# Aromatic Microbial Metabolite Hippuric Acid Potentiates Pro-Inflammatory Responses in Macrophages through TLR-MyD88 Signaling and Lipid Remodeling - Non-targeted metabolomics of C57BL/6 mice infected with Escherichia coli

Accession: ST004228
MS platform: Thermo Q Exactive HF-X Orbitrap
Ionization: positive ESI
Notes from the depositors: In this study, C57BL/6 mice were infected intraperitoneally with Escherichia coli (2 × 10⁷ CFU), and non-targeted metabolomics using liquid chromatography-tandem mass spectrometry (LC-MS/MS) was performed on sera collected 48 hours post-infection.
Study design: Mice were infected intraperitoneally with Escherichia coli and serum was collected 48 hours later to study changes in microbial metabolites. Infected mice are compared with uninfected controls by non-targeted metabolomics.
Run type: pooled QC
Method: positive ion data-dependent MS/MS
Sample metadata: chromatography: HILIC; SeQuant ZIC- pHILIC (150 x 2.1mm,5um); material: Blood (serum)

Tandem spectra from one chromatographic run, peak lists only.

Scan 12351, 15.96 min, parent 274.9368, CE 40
mz,intensity
128.954,100
234.918,6

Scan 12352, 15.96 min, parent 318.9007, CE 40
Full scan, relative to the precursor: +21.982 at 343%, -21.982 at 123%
mz,intensity
128.954,100
228.001,4
234.919,3
274.910,27
304.220,4

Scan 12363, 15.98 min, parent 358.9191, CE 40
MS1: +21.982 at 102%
mz,intensity
128.954,100
234.918,15
340.884,9

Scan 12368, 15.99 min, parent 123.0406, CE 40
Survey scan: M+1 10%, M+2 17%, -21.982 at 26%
mz,intensity
80.050,27
81.070,62
100.024,100

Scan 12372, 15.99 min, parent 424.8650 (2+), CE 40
mz,intensity
72.971,4
103.989,4
106.171,4
128.954,100
244.633,4
258.053,5
263.281,4
263.316,4
340.883,15
380.875,26
456.201,4
536.995,5
807.493,4

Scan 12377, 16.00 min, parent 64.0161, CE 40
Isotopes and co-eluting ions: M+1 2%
mz,intensity
50.386,85
50.749,73
51.809,74
52.022,65
52.024,77
52.096,75
54.168,78
55.315,85
55.983,63
56.219,94
56.386,75
57.023,79
57.197,74
57.777,75
58.587,82
59.174,100
60.456,69
61.043,76
61.825,73

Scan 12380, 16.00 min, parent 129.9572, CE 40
mz,intensity
57.070,11
62.982,25
74.096,17
84.044,21
85.933,7
129.957,100

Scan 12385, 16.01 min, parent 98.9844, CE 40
mz,intensity
56.919,4
82.029,5
98.984,100

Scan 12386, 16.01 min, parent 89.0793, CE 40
mz,intensity
55.054,7
71.069,29
72.045,19
72.081,28
89.079,100

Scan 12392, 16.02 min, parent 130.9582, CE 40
mz,intensity
61.009,10
62.982,20
66.969,10
130.958,100

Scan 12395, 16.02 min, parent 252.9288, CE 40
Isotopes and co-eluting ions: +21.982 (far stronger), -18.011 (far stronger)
mz,intensity
98.984,9
128.954,100
197.118,5
212.033,3
234.918,10

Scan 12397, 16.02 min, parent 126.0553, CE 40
mz,intensity
54.454,9
97.808,9
103.716,11
108.045,21
126.055,100

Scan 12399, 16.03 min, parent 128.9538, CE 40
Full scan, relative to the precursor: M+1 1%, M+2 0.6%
mz,intensity
53.780,2
58.132,2
62.982,17
74.562,2
101.615,2
110.283,2
128.954,100

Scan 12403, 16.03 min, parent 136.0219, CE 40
mz,intensity
109.011,7
136.022,100

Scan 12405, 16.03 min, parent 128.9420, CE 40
mz,intensity
61.974,3
62.982,100
84.964,6

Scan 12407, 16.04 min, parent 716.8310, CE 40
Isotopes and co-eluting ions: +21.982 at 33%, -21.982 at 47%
mz,intensity
128.954,100
164.989,6
231.004,11
446.847,20
486.839,17
633.940,6

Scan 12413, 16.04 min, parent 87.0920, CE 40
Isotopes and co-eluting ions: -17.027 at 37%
mz,intensity
70.065,100
81.969,6
87.092,27

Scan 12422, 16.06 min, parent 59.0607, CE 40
mz,intensity
53.961,1
59.061,100

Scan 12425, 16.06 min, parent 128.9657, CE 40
mz,intensity
58.424,9
62.982,100
78.175,9
79.695,11
84.964,15
119.510,8

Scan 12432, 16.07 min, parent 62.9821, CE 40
mz,intensity
56.474,3
58.125,3
62.982,100

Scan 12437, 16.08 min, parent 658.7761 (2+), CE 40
mz,intensity
128.954,100
658.777,58

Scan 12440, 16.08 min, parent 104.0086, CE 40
mz,intensity
58.065,50
60.081,66
62.982,100
86.060,58

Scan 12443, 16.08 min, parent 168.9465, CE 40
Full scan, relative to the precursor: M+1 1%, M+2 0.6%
mz,intensity
128.954,100

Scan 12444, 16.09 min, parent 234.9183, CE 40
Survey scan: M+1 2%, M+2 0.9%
mz,intensity
128.954,100

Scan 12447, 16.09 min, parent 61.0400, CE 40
mz,intensity
50.465,2
52.054,2
61.040,100

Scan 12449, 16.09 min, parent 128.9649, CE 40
mz,intensity
61.321,12
62.982,100
64.121,12

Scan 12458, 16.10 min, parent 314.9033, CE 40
mz,intensity
128.954,100
234.918,10
274.911,22
314.903,10

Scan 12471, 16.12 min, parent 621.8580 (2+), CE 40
mz,intensity
92.521,5
97.109,4
98.884,4
102.827,4
128.954,100
214.939,4
221.728,4
227.040,9
227.062,5
304.212,9
386.966,4
413.862,51
414.362,7
658.776,27
698.770,13

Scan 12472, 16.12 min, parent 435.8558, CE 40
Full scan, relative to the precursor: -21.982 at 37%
mz,intensity
62.982,3
128.954,100

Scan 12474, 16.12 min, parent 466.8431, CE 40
mz,intensity
62.982,6
128.954,100

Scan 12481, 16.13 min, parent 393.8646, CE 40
mz,intensity
62.982,4
128.954,100

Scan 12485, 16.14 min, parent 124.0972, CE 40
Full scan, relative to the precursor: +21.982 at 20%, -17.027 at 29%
mz,intensity
83.884,99
84.952,100

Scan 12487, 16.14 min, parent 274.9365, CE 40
mz,intensity
128.954,100
234.918,6

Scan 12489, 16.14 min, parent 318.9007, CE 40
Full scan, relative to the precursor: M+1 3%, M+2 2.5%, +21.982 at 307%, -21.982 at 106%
mz,intensity
128.954,100
234.918,6
274.911,26

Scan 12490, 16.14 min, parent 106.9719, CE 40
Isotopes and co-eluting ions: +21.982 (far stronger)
mz,intensity
62.982,100
65.077,5
86.052,7

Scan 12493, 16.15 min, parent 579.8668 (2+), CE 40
mz,intensity
85.385,3
97.508,3
108.361,3
112.392,3
128.954,100
189.234,3
202.566,4
232.451,4
242.562,4
273.134,4
374.403,4
393.867,19
394.368,4
530.178,4
582.319,4
658.778,26

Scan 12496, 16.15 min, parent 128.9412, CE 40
mz,intensity
62.982,100
69.000,9
84.964,12

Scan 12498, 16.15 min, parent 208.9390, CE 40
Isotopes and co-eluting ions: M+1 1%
mz,intensity
128.954,100

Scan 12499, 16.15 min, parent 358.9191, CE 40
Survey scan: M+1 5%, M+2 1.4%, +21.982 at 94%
mz,intensity
128.954,100
234.918,29
340.883,14

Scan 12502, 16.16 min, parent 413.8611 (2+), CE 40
mz,intensity
128.954,100
698.767,5

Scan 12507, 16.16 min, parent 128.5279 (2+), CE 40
mz,intensity
51.424,9
62.982,100
63.647,10
84.442,10
130.690,10
134.200,9
162.865,10

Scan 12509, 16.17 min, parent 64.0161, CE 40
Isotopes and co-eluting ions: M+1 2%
mz,intensity
51.610,100

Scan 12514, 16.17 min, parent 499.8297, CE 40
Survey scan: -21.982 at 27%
mz,intensity
62.982,3
128.954,100

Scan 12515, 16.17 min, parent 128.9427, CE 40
mz,intensity
62.982,100
84.964,13
98.906,12

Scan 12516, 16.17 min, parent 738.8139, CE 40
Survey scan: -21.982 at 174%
mz,intensity
128.954,100
304.216,5
552.813,30

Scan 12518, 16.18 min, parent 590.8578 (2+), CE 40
mz,intensity
128.954,100
413.861,43
658.778,22
659.784,4
698.769,18
1149.749,3

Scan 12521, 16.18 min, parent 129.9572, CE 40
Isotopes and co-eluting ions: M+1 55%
mz,intensity
62.982,23
110.019,3
129.957,100

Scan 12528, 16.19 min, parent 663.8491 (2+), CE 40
mz,intensity
128.954,91
226.342,7
304.212,4
446.848,100
447.349,8
658.775,5
764.739,23

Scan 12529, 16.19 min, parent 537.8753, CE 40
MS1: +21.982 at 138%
mz,intensity
57.204,5
58.370,5
128.954,100
218.491,6
299.062,7
360.880,10

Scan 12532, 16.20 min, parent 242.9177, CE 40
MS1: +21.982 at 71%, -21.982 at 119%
mz,intensity
164.931,3
224.907,92
242.918,100

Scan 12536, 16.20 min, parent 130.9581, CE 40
mz,intensity
62.982,19
100.043,3
108.096,2
130.958,100
